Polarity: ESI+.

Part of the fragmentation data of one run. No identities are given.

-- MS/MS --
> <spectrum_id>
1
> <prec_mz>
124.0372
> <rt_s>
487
Peak m/z | Abund
83.060 | 13
105.039 | 11
124.037 | 100

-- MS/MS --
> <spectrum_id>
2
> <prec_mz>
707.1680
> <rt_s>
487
Peak m/z | Abund
169.037 | 4
223.061 | 9
225.051 | 5
227.045 | 4
285.010 | 6
299.063 | 9
300.061 | 4
301.058 | 6
355.069 | 4
356.072 | 11
357.067 | 7
358.078 | 3
359.028 | 4
361.031 | 3
371.100 | 20
372.107 | 8
373.108 | 11
401.022 | 4
429.077 | 4
429.116 | 4
430.093 | 6
431.099 | 9
432.094 | 3
445.117 | 4
446.120 | 8
447.119 | 6
448.126 | 3
707.172 | 100

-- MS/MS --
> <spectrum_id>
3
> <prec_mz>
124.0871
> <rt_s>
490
Peak m/z | Abund
83.057 | 5
124.086 | 100

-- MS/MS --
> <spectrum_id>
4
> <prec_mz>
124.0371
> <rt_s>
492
Peak m/z | Abund
83.059 | 30
124.037 | 100

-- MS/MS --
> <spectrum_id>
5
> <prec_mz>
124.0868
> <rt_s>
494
Peak m/z | Abund
83.060 | 1
124.088 | 100

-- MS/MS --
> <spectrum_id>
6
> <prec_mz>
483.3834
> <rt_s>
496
Peak m/z | Abund
83.049 | 3
93.068 | 4
95.084 | 6
137.059 | 6
145.089 | 4
149.102 | 5
161.130 | 4
162.133 | 3
163.127 | 3
167.069 | 4
170.074 | 3
175.157 | 5
219.174 | 4
227.180 | 3
233.193 | 4
247.225 | 4
253.102 | 3
267.119 | 4
288.239 | 5
292.226 | 6
337.157 | 4
339.185 | 4
341.151 | 3
345.248 | 4
405.367 | 6
423.362 | 5
481.233 | 4
483.386 | 100

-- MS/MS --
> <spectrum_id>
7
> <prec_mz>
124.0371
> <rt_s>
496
Peak m/z | Abund
83.061 | 36
97.068 | 28
124.037 | 100

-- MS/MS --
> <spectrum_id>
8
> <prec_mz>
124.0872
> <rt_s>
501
Peak m/z | Abund
83.053 | 3
124.086 | 100

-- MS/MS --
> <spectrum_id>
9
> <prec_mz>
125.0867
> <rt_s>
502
Peak m/z | Abund
83.060 | 11
84.078 | 9
125.085 | 100

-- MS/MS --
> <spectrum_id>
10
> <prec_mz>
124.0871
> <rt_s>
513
Peak m/z | Abund
83.060 | 4
124.087 | 100

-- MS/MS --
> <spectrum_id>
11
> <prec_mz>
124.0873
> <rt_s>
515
Peak m/z | Abund
83.060 | 4
124.088 | 100

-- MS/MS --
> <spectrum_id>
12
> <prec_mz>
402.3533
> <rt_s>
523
Peak m/z | Abund
99.042 | 9
99.081 | 6
108.056 | 29
121.067 | 11
136.058 | 17
137.062 | 48
138.064 | 23
149.094 | 10
160.090 | 9
164.085 | 11
167.105 | 9
177.086 | 30
178.099 | 12
179.105 | 10
207.144 | 9
215.021 | 10
281.142 | 8
301.144 | 11
304.302 | 5
322.259 | 6
322.929 | 8
343.982 | 12
383.081 | 10
387.207 | 6
402.353 | 100

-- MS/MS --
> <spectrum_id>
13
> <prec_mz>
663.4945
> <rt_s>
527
Peak m/z | Abund
97.105 | 4
128.033 | 6
145.112 | 3
177.118 | 5
180.108 | 3
191.064 | 3
208.966 | 3
225.051 | 5
296.249 | 3
325.894 | 3
329.210 | 3
330.162 | 4
334.237 | 8
335.231 | 5
345.150 | 4
352.251 | 4
356.677 | 3
404.259 | 3
421.222 | 5
421.271 | 22
436.272 | 4
497.247 | 3
515.458 | 4
576.473 | 16
577.471 | 11
645.491 | 5
661.303 | 5
663.498 | 100

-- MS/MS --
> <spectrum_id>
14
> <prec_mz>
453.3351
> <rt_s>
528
Peak m/z | Abund
97.070 | 11
105.035 | 9
111.046 | 9
121.102 | 5
147.034 | 8
165.055 | 7
165.097 | 8
187.009 | 9
187.037 | 100
188.035 | 15
196.071 | 7
205.051 | 7
237.107 | 6
251.079 | 5
326.009 | 12
431.353 | 4
433.228 | 5
435.234 | 4
450.419 | 6
451.232 | 10

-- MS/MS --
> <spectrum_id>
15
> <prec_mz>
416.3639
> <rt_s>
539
Peak m/z | Abund
95.087 | 4
123.082 | 6
149.095 | 4
150.066 | 13
151.075 | 100
152.079 | 8
159.082 | 3
164.083 | 4
177.089 | 5
191.107 | 17
192.107 | 3
205.123 | 4
416.365 | 60

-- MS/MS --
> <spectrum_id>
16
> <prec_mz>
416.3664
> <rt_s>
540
Peak m/z | Abund
122.072 | 1
123.081 | 2
137.061 | 1
150.067 | 3
151.076 | 27
152.078 | 5
165.088 | 1
176.084 | 1
177.091 | 6
189.128 | 1
191.108 | 8
192.109 | 1
205.124 | 4
219.141 | 1
416.367 | 100

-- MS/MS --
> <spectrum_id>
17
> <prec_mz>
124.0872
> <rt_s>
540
Peak m/z | Abund
123.091 | 11
124.037 | 5
124.087 | 100
124.137 | 2

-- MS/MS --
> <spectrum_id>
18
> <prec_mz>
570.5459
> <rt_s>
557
Peak m/z | Abund
85.106 | 15
95.086 | 23
97.064 | 12
107.084 | 12
153.137 | 15
163.117 | 14
253.135 | 15
255.259 | 13
266.284 | 21
270.288 | 14
272.271 | 16
284.297 | 46
285.297 | 13
286.268 | 12
286.299 | 12
295.155 | 17
298.307 | 56
299.316 | 16
302.307 | 14
310.278 | 20
510.495 | 12
514.608 | 12
515.585 | 12
534.529 | 45
535.537 | 21
552.542 | 100
553.538 | 67
570.547 | 50

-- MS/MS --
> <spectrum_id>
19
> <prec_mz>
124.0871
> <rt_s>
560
Peak m/z | Abund
83.060 | 2
124.086 | 100

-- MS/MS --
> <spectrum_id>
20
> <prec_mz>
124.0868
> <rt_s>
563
Peak m/z | Abund
123.069 | 7
123.091 | 5
124.035 | 19
124.088 | 100

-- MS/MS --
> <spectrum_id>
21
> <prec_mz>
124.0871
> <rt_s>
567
Peak m/z | Abund
83.056 | 9
124.088 | 100

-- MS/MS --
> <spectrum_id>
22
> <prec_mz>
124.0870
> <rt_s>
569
Peak m/z | Abund
83.058 | 4
124.086 | 100

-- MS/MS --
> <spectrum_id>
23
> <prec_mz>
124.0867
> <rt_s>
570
Peak m/z | Abund
83.058 | 1
124.088 | 100

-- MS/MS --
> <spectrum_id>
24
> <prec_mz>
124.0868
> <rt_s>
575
Peak m/z | Abund
83.061 | 4
124.087 | 100

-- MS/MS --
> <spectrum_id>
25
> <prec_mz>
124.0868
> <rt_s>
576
Peak m/z | Abund
122.920 | 3
123.084 | 11
124.037 | 10
124.061 | 5
124.087 | 100

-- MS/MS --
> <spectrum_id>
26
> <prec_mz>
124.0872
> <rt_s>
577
Peak m/z | Abund
83.056 | 4
124.087 | 100

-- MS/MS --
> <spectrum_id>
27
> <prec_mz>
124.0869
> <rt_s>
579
Peak m/z | Abund
123.092 | 16
123.962 | 2
124.039 | 20
124.087 | 100

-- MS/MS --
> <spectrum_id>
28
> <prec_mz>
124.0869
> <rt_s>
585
Peak m/z | Abund
123.092 | 11
124.038 | 11
124.086 | 100

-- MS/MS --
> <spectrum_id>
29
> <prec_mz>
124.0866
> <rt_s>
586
Peak m/z | Abund
83.059 | 2
124.087 | 100

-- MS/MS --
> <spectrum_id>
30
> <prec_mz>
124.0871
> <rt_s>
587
Peak m/z | Abund
109.083 | 3
124.087 | 100

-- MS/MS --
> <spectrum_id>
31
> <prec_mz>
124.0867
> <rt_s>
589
Peak m/z | Abund
83.059 | 2
124.087 | 100

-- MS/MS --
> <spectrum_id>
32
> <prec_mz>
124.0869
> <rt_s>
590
Peak m/z | Abund
79.055 | 2
124.087 | 100

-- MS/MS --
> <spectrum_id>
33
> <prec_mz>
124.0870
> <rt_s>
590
Peak m/z | Abund
78.033 | 3
124.087 | 100

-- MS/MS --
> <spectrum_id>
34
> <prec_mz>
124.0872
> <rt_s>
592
Peak m/z | Abund
123.093 | 12
123.119 | 4
123.965 | 6
124.036 | 27
124.059 | 4
124.086 | 100

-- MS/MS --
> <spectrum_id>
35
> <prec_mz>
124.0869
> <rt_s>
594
Peak m/z | Abund
83.062 | 6
124.087 | 100

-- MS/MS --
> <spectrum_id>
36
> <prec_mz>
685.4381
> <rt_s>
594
Peak m/z | Abund
685.438 | 100

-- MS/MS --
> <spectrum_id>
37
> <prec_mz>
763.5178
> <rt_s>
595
Peak m/z | Abund
98.071 | 19
100.112 | 3
101.050 | 3
101.071 | 100
102.072 | 13
102.126 | 3
121.103 | 5
124.078 | 4
180.993 | 3
196.111 | 4
314.179 | 5
327.079 | 10
383.141 | 6
393.182 | 4
461.329 | 3
495.266 | 7
663.459 | 12
664.433 | 3
685.440 | 12

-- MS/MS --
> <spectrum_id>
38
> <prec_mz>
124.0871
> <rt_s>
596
Peak m/z | Abund
123.093 | 15
124.036 | 17
124.087 | 100

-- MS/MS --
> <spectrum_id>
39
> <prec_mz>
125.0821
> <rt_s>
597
Peak m/z | Abund
83.059 | 25
125.082 | 100
